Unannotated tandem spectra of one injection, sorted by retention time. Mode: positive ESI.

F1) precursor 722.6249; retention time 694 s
strong (>30%): 722.6179
medium (5-30%): 123.0973 298.3139 340.2857 642.9761 685.4305 720.5095 720.8267
weak (<5%): 345.1984 501.2167

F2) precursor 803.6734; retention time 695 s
strong (>30%): 803.6726
weak (<5%): 137.1368 177.9958 327.1744 422.2605 449.2356 722.6029 734.6610 735.6128 735.6644

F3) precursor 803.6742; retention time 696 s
strong (>30%): 803.6766
weak (<5%): 176.0799 199.9916 260.0350 278.0553 315.1547 531.4344 722.6410 734.6584 735.6571

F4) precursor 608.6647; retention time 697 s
strong (>30%): 606.6608 608.6682
medium (5-30%): 282.2828 282.3106 296.3276 328.3562 340.3953 352.3937 370.3603 591.6659

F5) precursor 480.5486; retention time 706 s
strong (>30%): 480.5486
medium (5-30%): 328.3642 356.3879 357.3929
weak (<5%): 256.2977 282.3158 284.3358 300.3329 329.3585 478.5409

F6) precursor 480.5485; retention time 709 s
strong (>30%): 480.5479
medium (5-30%): 300.3252 328.3556 356.3863 357.3935
weak (<5%): 156.1877 254.2849 256.3011 282.3185 329.3635

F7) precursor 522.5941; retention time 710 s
strong (>30%): 522.5941
medium (5-30%): 254.2832 268.3043 270.3148 296.3250 520.5748
weak (<5%): 184.0765 212.2421 269.3089 272.2970

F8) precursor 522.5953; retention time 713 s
strong (>30%): 522.5923
medium (5-30%): 239.2361 268.2989 270.3171 296.3325 506.5747 520.5759
weak (<5%): 209.0944 267.2720 297.3384

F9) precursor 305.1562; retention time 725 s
strong (>30%): 305.1567
medium (5-30%): 212.2402
weak (<5%): 223.0891 240.0699 243.0232 303.0798 303.1302

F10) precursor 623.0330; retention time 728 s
strong (>30%): 477.9893 540.0062 558.0184 620.7063 623.0341
medium (5-30%): 300.3264 393.9716 455.9895 475.9929 541.0053

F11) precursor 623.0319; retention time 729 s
strong (>30%): 477.9883 540.0033 558.0175 620.7045 623.0311
medium (5-30%): 393.9675 413.9770 455.9875 475.9936 541.0013

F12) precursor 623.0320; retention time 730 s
strong (>30%): 477.9901 540.0043 558.0146 623.0330
medium (5-30%): 393.9691 413.9740 415.9735 455.9890 475.9919 620.7030

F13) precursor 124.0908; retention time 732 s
strong (>30%): 124.0900
medium (5-30%): 105.0773 106.0715 107.0682 121.0791 122.1059
weak (<5%): 109.0574

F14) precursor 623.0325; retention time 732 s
strong (>30%): 477.9882 540.0073 623.0328
medium (5-30%): 393.9689 413.9741 415.9722 455.9868 475.9919 541.0093 558.0167

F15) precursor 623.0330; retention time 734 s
strong (>30%): 477.9873 540.0038 558.0171 623.0320
medium (5-30%): 226.9530 393.9719 413.9752 415.9668 455.9872 475.9941

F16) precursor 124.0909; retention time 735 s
strong (>30%): 124.0910
medium (5-30%): 122.1018
weak (<5%): 96.0760 97.0749 106.0753 107.0657 108.0648 121.0928

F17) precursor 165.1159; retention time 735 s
strong (>30%): 107.0662 124.0905
medium (5-30%): 122.0744 123.0824 123.0998 125.0897 136.0379 149.0865 163.0852 163.0956

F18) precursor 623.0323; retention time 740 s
strong (>30%): 477.9904 540.0060 558.0162 623.0321
medium (5-30%): 331.9533 393.9709 413.9757 415.9725 455.9871 475.9952

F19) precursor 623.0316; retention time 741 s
strong (>30%): 477.9893 540.0067 558.0178 623.0327
medium (5-30%): 331.9520 393.9709 413.9751 415.9709 455.9888 475.9933

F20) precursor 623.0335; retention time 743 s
strong (>30%): 477.9886 540.0052 558.0149 623.0312
medium (5-30%): 331.9541 393.9704 413.9778 415.9739 455.9867 475.9908

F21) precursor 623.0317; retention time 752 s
strong (>30%): 477.9885 540.0067 558.0176 623.0322
medium (5-30%): 393.9716 413.9762 415.9721 455.9879 475.9931 541.0095

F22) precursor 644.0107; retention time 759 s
strong (>30%): 602.0232 644.0097
medium (5-30%): 250.9403 268.9489 374.9663 482.1420 517.9923 582.0117 622.0215 639.9580

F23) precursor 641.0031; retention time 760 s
strong (>30%): 602.0231
medium (5-30%): 230.8895 539.9999 581.9944 601.9595 603.0065 622.0374 630.3390 630.9866 641.0060

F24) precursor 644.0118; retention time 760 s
strong (>30%): 602.0277 644.0121
medium (5-30%): 232.9263 425.8356 451.3541 518.0252 549.7464 581.9978 602.0791 617.9645

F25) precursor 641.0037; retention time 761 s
strong (>30%): 602.0192
medium (5-30%): 412.2848 490.8930 497.2831 518.0087 540.0125 563.6035 603.0174 603.0529 622.0295

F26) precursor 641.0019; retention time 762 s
strong (>30%): 602.0236
medium (5-30%): 309.0005 517.9911 540.0229 554.3680 582.0337 603.0289 603.1514 622.0281 641.0031

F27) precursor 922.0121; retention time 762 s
strong (>30%): 922.0153
medium (5-30%): 622.0331
weak (<5%): 452.8888 474.8794 584.7770 623.0400 627.0660 651.5222 676.8718 710.4921

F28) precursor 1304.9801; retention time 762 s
strong (>30%): 701.9611
medium (5-30%): 622.0406 683.9491 685.9540 702.9661 703.9618 704.9660 711.9399 713.9566 1304.9813

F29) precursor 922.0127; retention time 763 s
strong (>30%): 922.0156
medium (5-30%): 178.9709 471.7398 622.0256
weak (<5%): 116.9820 298.9281 705.9813 706.9942 789.4139 789.7425

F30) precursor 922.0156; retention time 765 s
strong (>30%): 922.0175
medium (5-30%): 622.0290 705.9885
weak (<5%): 266.9078 491.8822 721.9648 790.0027 790.9991 809.0178 832.3985

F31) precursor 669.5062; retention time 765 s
strong (>30%): 622.0291
medium (5-30%): 539.9962 602.0240 621.9370 623.0392
weak (<5%): 499.9974 506.1882 544.7279 603.0292 638.9849

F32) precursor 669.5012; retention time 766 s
strong (>30%): 602.0221 622.0281
medium (5-30%): 540.0052 623.0377 624.0416 641.0000
weak (<5%): 186.9416 448.7524 638.8599 650.0038

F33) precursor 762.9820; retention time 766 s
strong (>30%): 540.0012 602.0267 677.9709 695.9748 721.9559 739.9656
medium (5-30%): 622.0261 696.9829 705.9797 740.9713

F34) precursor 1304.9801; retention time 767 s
strong (>30%): 701.9601 703.9598
medium (5-30%): 622.0225 623.0323 683.9548 702.9578 704.9473 711.9438 823.5708 1304.9833

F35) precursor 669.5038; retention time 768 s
strong (>30%): 622.0278
medium (5-30%): 539.9963 602.0221 621.9431 623.0358 641.0046
weak (<5%): 582.0021 604.0237 624.0514 659.9987

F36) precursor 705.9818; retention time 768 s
strong (>30%): 602.0276 644.0101 705.9872
medium (5-30%): 110.0743 277.0551 582.0183 603.0519 622.0320 645.0062 685.9685

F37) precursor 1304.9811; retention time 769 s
strong (>30%): 622.0424 701.9622 703.9608
medium (5-30%): 623.0322 683.9501 701.8644 702.9625 711.9559 1189.2585 1304.9869

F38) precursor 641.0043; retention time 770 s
strong (>30%): 602.0225
medium (5-30%): 455.9890 518.0052 519.9986 540.0072 582.0223 603.0209 640.9976
weak (<5%): 437.2315 622.0195

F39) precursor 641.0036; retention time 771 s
strong (>30%): 602.0231
medium (5-30%): 329.0003 468.7598 540.0045 582.0122 603.0245 622.0396 641.0028
weak (<5%): 410.9120 547.6757

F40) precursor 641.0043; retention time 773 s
strong (>30%): 602.0223
medium (5-30%): 538.0132 540.0059 582.0255 603.0239 622.0133 641.0132
weak (<5%): 410.9851 477.9965 518.0062

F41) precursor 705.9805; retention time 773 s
strong (>30%): 602.0219 622.0385 644.0109 705.9856
medium (5-30%): 152.0740 159.1203 374.4077 540.0023 645.0149 685.9788

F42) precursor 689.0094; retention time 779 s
strong (>30%): 540.0076 602.0262
medium (5-30%): 477.9859 519.9973 541.0219 582.0156 601.9624 603.0325 649.0030 675.9482

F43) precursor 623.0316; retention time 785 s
strong (>30%): 477.9884 540.0049 558.0157 623.0308
medium (5-30%): 393.9693 413.9749 415.9705 455.9855 475.9917 541.0079

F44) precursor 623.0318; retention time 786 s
strong (>30%): 477.9887 540.0056 558.0162 623.0322
medium (5-30%): 331.9522 393.9703 413.9755 415.9713 455.9862 475.9925

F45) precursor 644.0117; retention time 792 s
strong (>30%): 540.0081 602.0210 644.0081
medium (5-30%): 391.9791 455.9822 518.0002 562.0136 582.0201 583.0283 603.0124

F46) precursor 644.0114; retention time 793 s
strong (>30%): 602.0244 644.0111
medium (5-30%): 266.9114 334.9342 517.9987 538.0121 562.0198 601.9554 604.0298 639.9678

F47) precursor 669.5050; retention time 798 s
strong (>30%): 622.0281
medium (5-30%): 518.0030 540.0046 540.0464 602.0255 603.0335 623.0435
weak (<5%): 223.0441 601.8964 649.9576

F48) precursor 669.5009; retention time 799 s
strong (>30%): 622.0314
medium (5-30%): 540.0004 602.0190 623.0270 648.9966
weak (<5%): 478.0296 589.8760 600.1942 603.0490 624.0171

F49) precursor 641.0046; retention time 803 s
strong (>30%): 602.0229
medium (5-30%): 308.9530 309.9460 518.0049 542.0027 582.0122 601.9495 603.0279 641.0075
weak (<5%): 602.9791

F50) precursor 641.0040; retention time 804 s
strong (>30%): 602.0258
medium (5-30%): 263.9444 538.0236 540.0090 582.0120 582.0422 622.0188
weak (<5%): 518.8815 601.8821 637.9803

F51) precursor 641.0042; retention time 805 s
strong (>30%): 602.0248
medium (5-30%): 520.0085 540.0012 558.7753 582.0276 603.0280 622.0361 641.0137
weak (<5%): 375.2655 387.0332

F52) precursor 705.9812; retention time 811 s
strong (>30%): 602.0197 644.0114
medium (5-30%): 351.9574 356.9190 582.0386 622.0116 637.9722 645.0150 659.9787 685.9830

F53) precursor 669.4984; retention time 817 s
strong (>30%): 622.0352
medium (5-30%): 231.9716 267.9413 372.8687 540.0117 541.0078 602.0372 623.0297 638.9854 648.9758

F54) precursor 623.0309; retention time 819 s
strong (>30%): 477.9882 540.0056 558.0157 623.0330
medium (5-30%): 331.9541 393.9699 413.9777 415.9716 455.9868 475.9937

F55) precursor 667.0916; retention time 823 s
strong (>30%): 622.0309
medium (5-30%): 539.9953 602.0297 623.0311 624.0259
weak (<5%): 351.1573 395.9637 413.9790 477.9945 478.2689

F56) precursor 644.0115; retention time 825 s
strong (>30%): 602.0247 644.0119
medium (5-30%): 125.9968 204.9778 518.0057 543.0034 582.0120 603.0240 637.9676 639.9709

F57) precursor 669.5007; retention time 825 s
strong (>30%): 622.0366
medium (5-30%): 289.9417 316.9493 413.9808 455.9719 457.0089 540.0076 602.0168 623.0375 638.9952

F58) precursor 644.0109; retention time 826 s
strong (>30%): 602.0247 644.0118
medium (5-30%): 332.9814 435.9849 518.0071 582.0048 599.9482 603.0184 604.0296 640.9990

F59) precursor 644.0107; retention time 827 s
strong (>30%): 602.0202 644.0142
medium (5-30%): 143.9957 312.9301 395.9656 562.0125 582.0016 599.9499 602.9944 604.0109

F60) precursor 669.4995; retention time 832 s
strong (>30%): 622.0277
medium (5-30%): 578.2036 602.0136 623.0413 649.9821 651.9649
weak (<5%): 391.0231 501.5079 540.0120 641.4985

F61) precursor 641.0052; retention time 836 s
strong (>30%): 602.0233
medium (5-30%): 455.9893 517.9989 540.0190 583.0388 602.9725 603.0337 622.0256 638.0121 641.0045

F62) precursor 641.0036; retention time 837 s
strong (>30%): 602.0225
medium (5-30%): 538.0118 601.9692 603.0281 617.9731 640.9952
weak (<5%): 337.2131 517.9865 539.9978 638.9813

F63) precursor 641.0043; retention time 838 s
strong (>30%): 602.0265
medium (5-30%): 455.9875 540.0052 582.0295 603.0341 621.3616 637.9672 640.9961
weak (<5%): 294.9470 518.0076

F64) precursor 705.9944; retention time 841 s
strong (>30%): 602.0348 644.0232 645.0203 705.9916
medium (5-30%): 368.9944 518.0305 562.0308 582.0300 603.0378 622.0333

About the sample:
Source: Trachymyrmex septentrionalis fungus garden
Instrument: maXis
Time: day 0
Extract: dichloromethane:methanol 2:1
Material: fungus garden
Treatment: PBS control
Dataset: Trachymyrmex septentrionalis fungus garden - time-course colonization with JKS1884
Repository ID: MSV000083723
